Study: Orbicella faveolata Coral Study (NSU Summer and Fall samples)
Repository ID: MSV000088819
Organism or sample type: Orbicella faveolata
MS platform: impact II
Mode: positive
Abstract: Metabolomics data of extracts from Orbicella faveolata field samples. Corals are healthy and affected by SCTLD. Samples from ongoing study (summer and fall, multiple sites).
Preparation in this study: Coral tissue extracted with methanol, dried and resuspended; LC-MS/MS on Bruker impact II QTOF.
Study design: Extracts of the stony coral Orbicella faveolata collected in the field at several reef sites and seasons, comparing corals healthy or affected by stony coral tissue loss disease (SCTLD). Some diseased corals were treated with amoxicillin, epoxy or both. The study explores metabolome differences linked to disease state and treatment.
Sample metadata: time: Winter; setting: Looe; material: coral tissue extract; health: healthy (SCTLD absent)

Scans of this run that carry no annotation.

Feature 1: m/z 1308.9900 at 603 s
productMz = 227.1758 rel = 6
productMz = 1308.9858 rel = 100

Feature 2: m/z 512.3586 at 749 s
productMz = 86.0966 rel = 4
productMz = 104.1074 rel = 100
productMz = 119.0863 rel = 5
productMz = 132.1022 rel = 20
productMz = 512.3578 rel = 62

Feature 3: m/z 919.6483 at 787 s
productMz = 104.1071 rel = 46
productMz = 105.1107 rel = 2
productMz = 184.0732 rel = 4
productMz = 482.3601 rel = 100
productMz = 483.3638 rel = 25
productMz = 484.3659 rel = 3

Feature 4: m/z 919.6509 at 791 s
productMz = 104.1072 rel = 53
productMz = 105.1102 rel = 2
productMz = 184.0738 rel = 5
productMz = 482.3599 rel = 100
productMz = 483.3632 rel = 27
productMz = 484.3690 rel = 4

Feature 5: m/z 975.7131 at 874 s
productMz = 104.1072 rel = 47
productMz = 105.1112 rel = 2
productMz = 184.0728 rel = 3
productMz = 510.3910 rel = 100
productMz = 511.3941 rel = 30
productMz = 512.3953 rel = 4

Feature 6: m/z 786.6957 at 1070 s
productMz = 74.0603 rel = 10
productMz = 86.0971 rel = 3
productMz = 124.9996 rel = 3
productMz = 184.0731 rel = 89
productMz = 185.0762 rel = 7
productMz = 344.3521 rel = 100
productMz = 345.3554 rel = 20
productMz = 346.3593 rel = 2
productMz = 784.5819 rel = 7

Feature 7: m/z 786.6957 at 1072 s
productMz = 74.0601 rel = 10
productMz = 86.0965 rel = 4
productMz = 124.9999 rel = 3
productMz = 184.0728 rel = 87
productMz = 185.0760 rel = 7
productMz = 344.3516 rel = 100
productMz = 345.3552 rel = 21
productMz = 346.3583 rel = 3
productMz = 783.5701 rel = 3
productMz = 784.5800 rel = 7

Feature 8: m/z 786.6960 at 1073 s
productMz = 74.0601 rel = 10
productMz = 86.0965 rel = 4
productMz = 124.9993 rel = 4
productMz = 184.0726 rel = 92
productMz = 185.0762 rel = 8
productMz = 344.3508 rel = 100
productMz = 345.3536 rel = 20
productMz = 346.3572 rel = 2
productMz = 783.5696 rel = 3
productMz = 784.5782 rel = 8

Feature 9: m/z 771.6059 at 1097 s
productMz = 86.0964 rel = 5
productMz = 124.9996 rel = 4
productMz = 184.0728 rel = 100
productMz = 185.0760 rel = 11
productMz = 186.0774 rel = 3
productMz = 768.5864 rel = 9
productMz = 769.5906 rel = 10

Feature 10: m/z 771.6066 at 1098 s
productMz = 86.0966 rel = 5
productMz = 124.9997 rel = 4
productMz = 184.0730 rel = 100
productMz = 185.0761 rel = 11
productMz = 186.0777 rel = 3
productMz = 768.5866 rel = 10
productMz = 769.5905 rel = 11

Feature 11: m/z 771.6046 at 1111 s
productMz = 86.0965 rel = 4
productMz = 124.9995 rel = 4
productMz = 184.0727 rel = 100
productMz = 185.0758 rel = 11
productMz = 186.0777 rel = 3
productMz = 768.5869 rel = 10
productMz = 769.5910 rel = 11

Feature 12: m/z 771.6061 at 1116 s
productMz = 86.0963 rel = 4
productMz = 124.9995 rel = 4
productMz = 184.0725 rel = 100
productMz = 185.0755 rel = 11
productMz = 186.0770 rel = 3
productMz = 768.5856 rel = 10
productMz = 769.5895 rel = 11

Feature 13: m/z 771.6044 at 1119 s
productMz = 86.0964 rel = 5
productMz = 124.9994 rel = 4
productMz = 184.0728 rel = 100
productMz = 185.0761 rel = 11
productMz = 186.0770 rel = 3
productMz = 768.5858 rel = 10
productMz = 769.5899 rel = 11

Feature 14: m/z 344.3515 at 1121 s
productMz = 74.0600 rel = 22
productMz = 344.3511 rel = 100

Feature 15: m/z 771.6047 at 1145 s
productMz = 86.0967 rel = 5
productMz = 104.1070 rel = 2
productMz = 124.9995 rel = 4
productMz = 184.0727 rel = 100
productMz = 185.0759 rel = 11
productMz = 186.0772 rel = 3
productMz = 768.5864 rel = 10
productMz = 769.5911 rel = 11

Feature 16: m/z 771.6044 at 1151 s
productMz = 86.0965 rel = 4
productMz = 104.1071 rel = 2
productMz = 124.9997 rel = 4
productMz = 184.0728 rel = 100
productMz = 185.0759 rel = 11
productMz = 186.0774 rel = 3
productMz = 768.5871 rel = 9
productMz = 769.5910 rel = 11

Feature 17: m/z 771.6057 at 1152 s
productMz = 86.0964 rel = 5
productMz = 104.1064 rel = 2
productMz = 124.9994 rel = 4
productMz = 184.0726 rel = 100
productMz = 185.0760 rel = 11
productMz = 186.0772 rel = 3
productMz = 768.5859 rel = 9
productMz = 769.5900 rel = 11

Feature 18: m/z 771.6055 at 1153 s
productMz = 86.0963 rel = 4
productMz = 104.1069 rel = 2
productMz = 124.9995 rel = 4
productMz = 184.0725 rel = 100
productMz = 185.0758 rel = 11
productMz = 186.0773 rel = 3
productMz = 768.5851 rel = 10
productMz = 769.5897 rel = 11

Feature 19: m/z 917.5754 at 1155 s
productMz = 184.0737 rel = 16
productMz = 552.2715 rel = 6
productMz = 579.2574 rel = 13
productMz = 580.2618 rel = 7
productMz = 607.2543 rel = 9
productMz = 621.2716 rel = 8
productMz = 639.2789 rel = 20
productMz = 640.2853 rel = 10
productMz = 655.5677 rel = 6
productMz = 917.5783 rel = 100

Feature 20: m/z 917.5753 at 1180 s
productMz = 184.0739 rel = 11
productMz = 552.2720 rel = 7
productMz = 565.2438 rel = 9
productMz = 579.2587 rel = 19
productMz = 580.2635 rel = 9
productMz = 607.2572 rel = 9
productMz = 621.2695 rel = 10
productMz = 639.2802 rel = 24
productMz = 640.2825 rel = 12
productMz = 917.5754 rel = 100

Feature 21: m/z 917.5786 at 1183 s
productMz = 184.0734 rel = 7
productMz = 552.2715 rel = 9
productMz = 565.2440 rel = 8
productMz = 579.2608 rel = 15
productMz = 580.2639 rel = 10
productMz = 607.2560 rel = 8
productMz = 621.2717 rel = 8
productMz = 639.2828 rel = 23
productMz = 640.2833 rel = 10
productMz = 917.5770 rel = 100

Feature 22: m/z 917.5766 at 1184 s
productMz = 184.0739 rel = 8
productMz = 551.2648 rel = 5
productMz = 552.2763 rel = 6
productMz = 565.2457 rel = 6
productMz = 579.2627 rel = 13
productMz = 607.2584 rel = 7
productMz = 621.2701 rel = 5
productMz = 639.2817 rel = 18
productMz = 640.2866 rel = 6
productMz = 917.5792 rel = 100

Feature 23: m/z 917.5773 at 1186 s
productMz = 184.0740 rel = 9
productMz = 552.2730 rel = 7
productMz = 565.2439 rel = 6
productMz = 579.2634 rel = 15
productMz = 580.2685 rel = 8
productMz = 607.2574 rel = 6
productMz = 621.2706 rel = 8
productMz = 639.2819 rel = 22
productMz = 640.2856 rel = 8
productMz = 917.5797 rel = 100

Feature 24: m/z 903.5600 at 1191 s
productMz = 184.0730 rel = 13
productMz = 503.2443 rel = 9
productMz = 537.2500 rel = 10
productMz = 538.2571 rel = 19
productMz = 539.2584 rel = 7
productMz = 565.2436 rel = 19
productMz = 566.2458 rel = 8
productMz = 625.2656 rel = 24
productMz = 626.2662 rel = 8
productMz = 903.5611 rel = 100

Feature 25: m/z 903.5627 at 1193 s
productMz = 184.0733 rel = 12
productMz = 503.2453 rel = 8
productMz = 537.2495 rel = 10
productMz = 538.2552 rel = 22
productMz = 565.2432 rel = 18
productMz = 566.2493 rel = 9
productMz = 607.2540 rel = 8
productMz = 625.2650 rel = 22
productMz = 626.2667 rel = 9
productMz = 903.5599 rel = 100

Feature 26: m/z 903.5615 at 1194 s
productMz = 184.0730 rel = 14
productMz = 503.2441 rel = 9
productMz = 537.2478 rel = 10
productMz = 538.2553 rel = 22
productMz = 565.2453 rel = 19
productMz = 566.2491 rel = 8
productMz = 607.2578 rel = 8
productMz = 625.2641 rel = 24
productMz = 626.2662 rel = 9
productMz = 903.5604 rel = 100

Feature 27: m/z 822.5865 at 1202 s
productMz = 86.0965 rel = 4
productMz = 104.1068 rel = 91
productMz = 105.1105 rel = 5
productMz = 132.1015 rel = 30
productMz = 133.1043 rel = 2
productMz = 178.1069 rel = 6
productMz = 184.0727 rel = 29
productMz = 494.3477 rel = 2
productMz = 820.5703 rel = 15
productMz = 822.5854 rel = 100

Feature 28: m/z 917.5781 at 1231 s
productMz = 551.2658 rel = 6
productMz = 552.2723 rel = 9
productMz = 565.2450 rel = 10
productMz = 579.2600 rel = 24
productMz = 580.2629 rel = 13
productMz = 607.2547 rel = 10
productMz = 621.2701 rel = 7
productMz = 639.2805 rel = 29
productMz = 640.2831 rel = 10
productMz = 917.5749 rel = 100

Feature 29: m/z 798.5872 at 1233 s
productMz = 86.0966 rel = 5
productMz = 104.1068 rel = 36
productMz = 124.9995 rel = 3
productMz = 132.1014 rel = 12
productMz = 178.1070 rel = 2
productMz = 184.0726 rel = 100
productMz = 185.0756 rel = 7
productMz = 795.6029 rel = 2
productMz = 796.6180 rel = 16
productMz = 798.5858 rel = 38

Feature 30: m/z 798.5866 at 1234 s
productMz = 86.0965 rel = 5
productMz = 104.1068 rel = 41
productMz = 105.1101 rel = 2
productMz = 124.9995 rel = 3
productMz = 132.1014 rel = 14
productMz = 178.1068 rel = 2
productMz = 184.0725 rel = 100
productMz = 185.0760 rel = 8
productMz = 796.6184 rel = 16
productMz = 798.5856 rel = 44

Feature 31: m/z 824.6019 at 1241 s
productMz = 86.0964 rel = 4
productMz = 104.1068 rel = 100
productMz = 105.1100 rel = 5
productMz = 132.1015 rel = 33
productMz = 133.1042 rel = 3
productMz = 178.1069 rel = 6
productMz = 184.0727 rel = 39
productMz = 185.0755 rel = 3
productMz = 822.5850 rel = 17
productMz = 824.5999 rel = 97

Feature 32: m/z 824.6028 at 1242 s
productMz = 73.0288 rel = 2
productMz = 86.0965 rel = 5
productMz = 104.1068 rel = 97
productMz = 105.1103 rel = 5
productMz = 132.1014 rel = 35
productMz = 133.1048 rel = 2
productMz = 178.1062 rel = 6
productMz = 184.0726 rel = 38
productMz = 822.5843 rel = 15
productMz = 824.6003 rel = 100

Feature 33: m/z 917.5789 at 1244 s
productMz = 503.2468 rel = 5
productMz = 521.2558 rel = 5
productMz = 552.2720 rel = 7
productMz = 565.2435 rel = 8
productMz = 579.2598 rel = 19
productMz = 580.2633 rel = 11
productMz = 607.2545 rel = 8
productMz = 639.2800 rel = 22
productMz = 640.2848 rel = 8
productMz = 917.5757 rel = 100

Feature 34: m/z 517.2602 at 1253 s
productMz = 488.2209 rel = 15
productMz = 517.2587 rel = 100

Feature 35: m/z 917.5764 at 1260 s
productMz = 503.2429 rel = 6
productMz = 551.2639 rel = 6
productMz = 552.2706 rel = 9
productMz = 565.2424 rel = 11
productMz = 579.2591 rel = 27
productMz = 580.2642 rel = 13
productMz = 607.2532 rel = 11
productMz = 639.2791 rel = 27
productMz = 640.2827 rel = 11
productMz = 917.5757 rel = 100

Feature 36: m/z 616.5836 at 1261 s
productMz = 105.0703 rel = 5
productMz = 118.0860 rel = 7
productMz = 616.5797 rel = 100

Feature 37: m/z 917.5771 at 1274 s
productMz = 503.2437 rel = 10
productMz = 551.2642 rel = 8
productMz = 552.2717 rel = 16
productMz = 565.2437 rel = 18
productMz = 579.2595 rel = 38
productMz = 580.2637 rel = 20
productMz = 607.2540 rel = 17
productMz = 639.2806 rel = 34
productMz = 640.2845 rel = 13
productMz = 917.5749 rel = 100

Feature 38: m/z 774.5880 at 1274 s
productMz = 86.0969 rel = 5
productMz = 104.1071 rel = 100
productMz = 105.1107 rel = 6
productMz = 132.1015 rel = 36
productMz = 178.1060 rel = 6
productMz = 184.0728 rel = 34
productMz = 185.0769 rel = 8
productMz = 771.6018 rel = 6
productMz = 774.5848 rel = 97

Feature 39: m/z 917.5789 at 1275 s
productMz = 503.2439 rel = 6
productMz = 551.2632 rel = 6
productMz = 552.2715 rel = 12
productMz = 565.2433 rel = 12
productMz = 579.2589 rel = 28
productMz = 580.2643 rel = 15
productMz = 607.2530 rel = 13
productMz = 639.2798 rel = 28
productMz = 640.2840 rel = 10
productMz = 917.5747 rel = 100

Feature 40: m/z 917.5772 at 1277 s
productMz = 503.2438 rel = 7
productMz = 551.2640 rel = 6
productMz = 552.2720 rel = 12
productMz = 565.2434 rel = 12
productMz = 579.2590 rel = 29
productMz = 580.2638 rel = 14
productMz = 607.2541 rel = 12
productMz = 639.2801 rel = 31
productMz = 640.2842 rel = 12
productMz = 917.5752 rel = 100

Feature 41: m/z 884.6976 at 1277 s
productMz = 104.1071 rel = 25
productMz = 531.2379 rel = 24
productMz = 549.2473 rel = 17
productMz = 559.2319 rel = 20
productMz = 591.2593 rel = 100
productMz = 592.2629 rel = 8
productMz = 608.2619 rel = 15
productMz = 609.2705 rel = 38
productMz = 869.5546 rel = 8
productMz = 884.6949 rel = 46

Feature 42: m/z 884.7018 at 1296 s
productMz = 104.1068 rel = 54
productMz = 132.1014 rel = 14
productMz = 531.2384 rel = 18
productMz = 549.2503 rel = 11
productMz = 559.2346 rel = 12
productMz = 591.2586 rel = 71
productMz = 592.2632 rel = 8
productMz = 608.2612 rel = 10
productMz = 609.2695 rel = 29
productMz = 884.6922 rel = 100

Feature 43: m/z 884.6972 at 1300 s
productMz = 104.1068 rel = 58
productMz = 132.1010 rel = 17
productMz = 531.2394 rel = 19
productMz = 549.2490 rel = 13
productMz = 559.2346 rel = 12
productMz = 591.2586 rel = 77
productMz = 592.2626 rel = 7
productMz = 608.2626 rel = 13
productMz = 609.2695 rel = 31
productMz = 884.6932 rel = 100

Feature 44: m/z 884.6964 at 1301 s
productMz = 104.1069 rel = 41
productMz = 132.1013 rel = 16
productMz = 531.2383 rel = 15
productMz = 549.2491 rel = 11
productMz = 559.2308 rel = 11
productMz = 591.2593 rel = 54
productMz = 592.2628 rel = 6
productMz = 608.2609 rel = 12
productMz = 609.2695 rel = 23
productMz = 884.6943 rel = 100

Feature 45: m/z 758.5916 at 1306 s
productMz = 86.0974 rel = 5
productMz = 184.0725 rel = 100
productMz = 236.1490 rel = 38
productMz = 276.2688 rel = 8
productMz = 474.3782 rel = 15
productMz = 520.3624 rel = 33
productMz = 521.3660 rel = 9
productMz = 758.5884 rel = 98

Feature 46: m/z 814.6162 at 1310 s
productMz = 86.0962 rel = 4
productMz = 146.9813 rel = 6
productMz = 184.0731 rel = 57
productMz = 185.0750 rel = 5
productMz = 276.2667 rel = 12
productMz = 535.2698 rel = 7
productMz = 794.6466 rel = 6
productMz = 811.6125 rel = 8
productMz = 812.6205 rel = 8
productMz = 814.6148 rel = 100

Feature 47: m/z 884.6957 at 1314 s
productMz = 104.1072 rel = 52
productMz = 132.1015 rel = 20
productMz = 531.2390 rel = 12
productMz = 548.2422 rel = 5
productMz = 549.2491 rel = 9
productMz = 559.2333 rel = 9
productMz = 591.2590 rel = 49
productMz = 608.2618 rel = 10
productMz = 609.2711 rel = 19
productMz = 884.6940 rel = 100

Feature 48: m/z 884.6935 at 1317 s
productMz = 104.1071 rel = 51
productMz = 132.1015 rel = 16
productMz = 531.2386 rel = 8
productMz = 549.2516 rel = 6
productMz = 559.2310 rel = 6
productMz = 591.2587 rel = 41
productMz = 592.2650 rel = 4
productMz = 608.2623 rel = 6
productMz = 609.2701 rel = 13
productMz = 884.6937 rel = 100

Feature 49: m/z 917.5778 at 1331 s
productMz = 551.2647 rel = 93
productMz = 552.2702 rel = 67
productMz = 553.2745 rel = 17
productMz = 565.2440 rel = 14
productMz = 579.2596 rel = 33
productMz = 580.2645 rel = 17
productMz = 607.2548 rel = 22
productMz = 639.2811 rel = 38
productMz = 640.2845 rel = 16
productMz = 917.5757 rel = 100

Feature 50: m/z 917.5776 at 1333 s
productMz = 551.2643 rel = 91
productMz = 552.2700 rel = 66
productMz = 553.2737 rel = 16
productMz = 565.2441 rel = 13
productMz = 579.2588 rel = 33
productMz = 580.2638 rel = 16
productMz = 607.2540 rel = 21
productMz = 639.2807 rel = 40
productMz = 640.2842 rel = 15
productMz = 917.5762 rel = 100

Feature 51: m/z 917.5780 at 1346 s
productMz = 551.2647 rel = 74
productMz = 552.2706 rel = 55
productMz = 553.2748 rel = 13
productMz = 565.2445 rel = 13
productMz = 579.2599 rel = 32
productMz = 580.2645 rel = 15
productMz = 607.2546 rel = 20
productMz = 639.2810 rel = 38
productMz = 640.2848 rel = 15
productMz = 917.5760 rel = 100

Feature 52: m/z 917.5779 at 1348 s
productMz = 551.2640 rel = 82
productMz = 552.2697 rel = 58
productMz = 553.2741 rel = 15
productMz = 565.2434 rel = 15
productMz = 579.2592 rel = 35
productMz = 580.2639 rel = 16
productMz = 607.2532 rel = 20
productMz = 639.2804 rel = 42
productMz = 640.2839 rel = 17
productMz = 917.5761 rel = 100

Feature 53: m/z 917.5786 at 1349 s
productMz = 551.2646 rel = 45
productMz = 552.2704 rel = 35
productMz = 553.2752 rel = 9
productMz = 565.2446 rel = 9
productMz = 579.2595 rel = 21
productMz = 580.2646 rel = 10
productMz = 607.2543 rel = 13
productMz = 639.2801 rel = 26
productMz = 640.2840 rel = 10
productMz = 917.5756 rel = 100

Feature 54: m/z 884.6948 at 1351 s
productMz = 104.1071 rel = 49
productMz = 132.1016 rel = 22
productMz = 184.0734 rel = 17
productMz = 531.2380 rel = 19
productMz = 549.2506 rel = 18
productMz = 559.2338 rel = 13
productMz = 591.2603 rel = 85
productMz = 608.2624 rel = 19
productMz = 609.2700 rel = 56
productMz = 884.6946 rel = 100

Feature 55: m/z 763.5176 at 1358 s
productMz = 86.0966 rel = 5
productMz = 101.0710 rel = 58
productMz = 102.0741 rel = 3
productMz = 104.1064 rel = 3
productMz = 124.9996 rel = 4
productMz = 184.0729 rel = 100
productMz = 760.6062 rel = 4
productMz = 761.6041 rel = 4

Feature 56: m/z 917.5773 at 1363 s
productMz = 551.2642 rel = 43
productMz = 552.2702 rel = 33
productMz = 553.2747 rel = 9
productMz = 565.2446 rel = 11
productMz = 579.2590 rel = 25
productMz = 580.2634 rel = 13
productMz = 607.2542 rel = 15
productMz = 639.2808 rel = 29
productMz = 640.2838 rel = 12
productMz = 917.5747 rel = 100

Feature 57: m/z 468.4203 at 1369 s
productMz = 81.0701 rel = 4
productMz = 83.0854 rel = 7
productMz = 97.1010 rel = 11
productMz = 468.4188 rel = 100

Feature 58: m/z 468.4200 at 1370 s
productMz = 81.0703 rel = 7
productMz = 83.0863 rel = 9
productMz = 95.0854 rel = 4
productMz = 97.1013 rel = 11
productMz = 468.4187 rel = 100

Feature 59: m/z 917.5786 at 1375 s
productMz = 551.2647 rel = 25
productMz = 552.2705 rel = 23
productMz = 553.2753 rel = 6
productMz = 565.2433 rel = 9
productMz = 579.2599 rel = 18
productMz = 580.2641 rel = 9
productMz = 607.2533 rel = 11
productMz = 639.2803 rel = 22
productMz = 640.2855 rel = 10
productMz = 917.5750 rel = 100

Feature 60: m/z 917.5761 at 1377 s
productMz = 551.2658 rel = 22
productMz = 552.2709 rel = 20
productMz = 553.2758 rel = 6
productMz = 565.2448 rel = 8
productMz = 579.2600 rel = 22
productMz = 580.2661 rel = 10
productMz = 607.2535 rel = 11
productMz = 639.2805 rel = 23
productMz = 640.2832 rel = 9
productMz = 917.5766 rel = 100

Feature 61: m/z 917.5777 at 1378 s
productMz = 551.2651 rel = 32
productMz = 552.2707 rel = 24
productMz = 553.2749 rel = 7
productMz = 565.2446 rel = 10
productMz = 579.2603 rel = 22
productMz = 580.2653 rel = 10
productMz = 607.2540 rel = 14
productMz = 639.2811 rel = 29
productMz = 640.2847 rel = 11
productMz = 917.5743 rel = 100

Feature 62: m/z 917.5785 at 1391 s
productMz = 551.2647 rel = 49
productMz = 552.2704 rel = 36
productMz = 565.2429 rel = 10
productMz = 579.2596 rel = 22
productMz = 580.2639 rel = 11
productMz = 607.2532 rel = 13
productMz = 621.2706 rel = 23
productMz = 639.2812 rel = 36
productMz = 640.2841 rel = 14
productMz = 917.5760 rel = 100

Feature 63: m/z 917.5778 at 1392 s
productMz = 551.2643 rel = 54
productMz = 552.2697 rel = 39
productMz = 565.2439 rel = 11
productMz = 579.2592 rel = 24
productMz = 580.2638 rel = 12
productMz = 607.2542 rel = 14
productMz = 621.2706 rel = 26
productMz = 639.2796 rel = 38
productMz = 640.2838 rel = 15
productMz = 917.5751 rel = 100

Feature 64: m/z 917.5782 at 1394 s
productMz = 551.2651 rel = 50
productMz = 552.2700 rel = 36
productMz = 579.2590 rel = 23
productMz = 580.2642 rel = 11
productMz = 607.2537 rel = 14
productMz = 621.2698 rel = 26
productMz = 622.2731 rel = 11
productMz = 639.2809 rel = 36
productMz = 640.2842 rel = 13
productMz = 917.5748 rel = 100

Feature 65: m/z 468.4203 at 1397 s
productMz = 81.0706 rel = 5
productMz = 83.0855 rel = 11
productMz = 97.1011 rel = 12
productMz = 468.4182 rel = 100

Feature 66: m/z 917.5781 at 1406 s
productMz = 551.2644 rel = 34
productMz = 552.2703 rel = 25
productMz = 579.2598 rel = 22
productMz = 580.2643 rel = 11
productMz = 607.2540 rel = 13
productMz = 621.2703 rel = 26
productMz = 622.2744 rel = 10
productMz = 639.2803 rel = 34
productMz = 640.2842 rel = 13
productMz = 917.5756 rel = 100

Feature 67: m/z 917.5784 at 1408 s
productMz = 551.2642 rel = 31
productMz = 552.2703 rel = 27
productMz = 565.2441 rel = 11
productMz = 579.2594 rel = 22
productMz = 580.2643 rel = 12
productMz = 607.2543 rel = 13
productMz = 621.2701 rel = 26
productMz = 639.2811 rel = 37
productMz = 640.2843 rel = 14
productMz = 917.5753 rel = 100

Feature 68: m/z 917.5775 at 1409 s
productMz = 551.2645 rel = 34
productMz = 552.2695 rel = 26
productMz = 565.2438 rel = 13
productMz = 579.2594 rel = 26
productMz = 580.2637 rel = 12
productMz = 607.2538 rel = 14
productMz = 621.2700 rel = 29
productMz = 639.2806 rel = 38
productMz = 640.2831 rel = 15
productMz = 917.5753 rel = 100

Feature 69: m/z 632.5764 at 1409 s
productMz = 121.0650 rel = 17
productMz = 132.1013 rel = 7
productMz = 184.0730 rel = 2
productMz = 512.5183 rel = 16
productMz = 513.5208 rel = 4
productMz = 632.5742 rel = 100

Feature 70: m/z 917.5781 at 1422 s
productMz = 551.2651 rel = 11
productMz = 552.2709 rel = 12
productMz = 565.2447 rel = 7
productMz = 579.2579 rel = 13
productMz = 580.2630 rel = 8
productMz = 607.2538 rel = 8
productMz = 621.2700 rel = 11
productMz = 639.2797 rel = 18
productMz = 640.2840 rel = 8
productMz = 917.5762 rel = 100

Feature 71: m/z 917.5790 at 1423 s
productMz = 551.2657 rel = 11
productMz = 552.2711 rel = 9
productMz = 565.2457 rel = 7
productMz = 579.2625 rel = 12
productMz = 580.2639 rel = 8
productMz = 607.2546 rel = 7
productMz = 621.2693 rel = 13
productMz = 639.2801 rel = 20
productMz = 640.2839 rel = 8
productMz = 917.5747 rel = 100

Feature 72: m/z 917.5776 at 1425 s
productMz = 184.0733 rel = 7
productMz = 551.2642 rel = 11
productMz = 552.2698 rel = 11
productMz = 579.2586 rel = 14
productMz = 580.2639 rel = 7
productMz = 607.2519 rel = 9
productMz = 621.2701 rel = 13
productMz = 639.2789 rel = 20
productMz = 640.2853 rel = 8
productMz = 917.5726 rel = 100

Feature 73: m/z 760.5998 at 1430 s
productMz = 86.0966 rel = 4
productMz = 124.9999 rel = 3
productMz = 184.0730 rel = 100
productMz = 185.0762 rel = 6
productMz = 236.1491 rel = 7
productMz = 474.3765 rel = 4
productMz = 522.3779 rel = 7
productMz = 523.3812 rel = 2
productMz = 758.5659 rel = 9
productMz = 760.6024 rel = 26

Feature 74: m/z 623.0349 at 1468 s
productMz = 331.9521 rel = 27
productMz = 351.9590 rel = 21
productMz = 393.9693 rel = 39
productMz = 413.9767 rel = 26
productMz = 415.9703 rel = 26
productMz = 455.9886 rel = 29
productMz = 477.9902 rel = 42
productMz = 540.0057 rel = 72
productMz = 558.0177 rel = 29
productMz = 623.0323 rel = 100

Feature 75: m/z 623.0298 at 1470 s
productMz = 331.9518 rel = 24
productMz = 351.9596 rel = 20
productMz = 393.9708 rel = 33
productMz = 413.9756 rel = 23
productMz = 455.9861 rel = 23
productMz = 475.9934 rel = 28
productMz = 477.9907 rel = 40
productMz = 540.0082 rel = 79
productMz = 558.0168 rel = 24
productMz = 623.0320 rel = 100

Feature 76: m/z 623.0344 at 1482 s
productMz = 331.9531 rel = 22
productMz = 393.9713 rel = 29
productMz = 413.9770 rel = 26
productMz = 415.9705 rel = 24
productMz = 455.9902 rel = 24
productMz = 475.9932 rel = 31
productMz = 477.9902 rel = 47
productMz = 540.0060 rel = 86
productMz = 558.0161 rel = 25
productMz = 623.0317 rel = 100

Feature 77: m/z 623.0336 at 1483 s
productMz = 331.9541 rel = 26
productMz = 393.9729 rel = 30
productMz = 413.9766 rel = 22
productMz = 415.9721 rel = 21
productMz = 455.9904 rel = 22
productMz = 475.9940 rel = 24
productMz = 477.9889 rel = 36
productMz = 540.0061 rel = 69
productMz = 558.0158 rel = 25
productMz = 623.0307 rel = 100

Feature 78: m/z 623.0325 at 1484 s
productMz = 331.9532 rel = 20
productMz = 351.9589 rel = 18
productMz = 393.9709 rel = 32
productMz = 413.9791 rel = 22
productMz = 455.9859 rel = 23
productMz = 475.9940 rel = 25
productMz = 477.9895 rel = 42
productMz = 540.0077 rel = 72
productMz = 558.0166 rel = 30
productMz = 623.0317 rel = 100

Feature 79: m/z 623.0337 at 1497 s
productMz = 331.9539 rel = 33
productMz = 393.9696 rel = 47
productMz = 413.9758 rel = 23
productMz = 415.9731 rel = 23
productMz = 455.9880 rel = 30
productMz = 475.9965 rel = 26
productMz = 477.9888 rel = 46
productMz = 540.0068 rel = 80
productMz = 558.0159 rel = 38
productMz = 623.0286 rel = 100

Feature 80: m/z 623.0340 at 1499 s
productMz = 125.9913 rel = 15
productMz = 290.9259 rel = 16
productMz = 331.9530 rel = 20
productMz = 393.9688 rel = 37
productMz = 455.9861 rel = 30
productMz = 475.9964 rel = 33
productMz = 477.9882 rel = 36
productMz = 540.0061 rel = 79
productMz = 558.0184 rel = 26
productMz = 623.0311 rel = 100
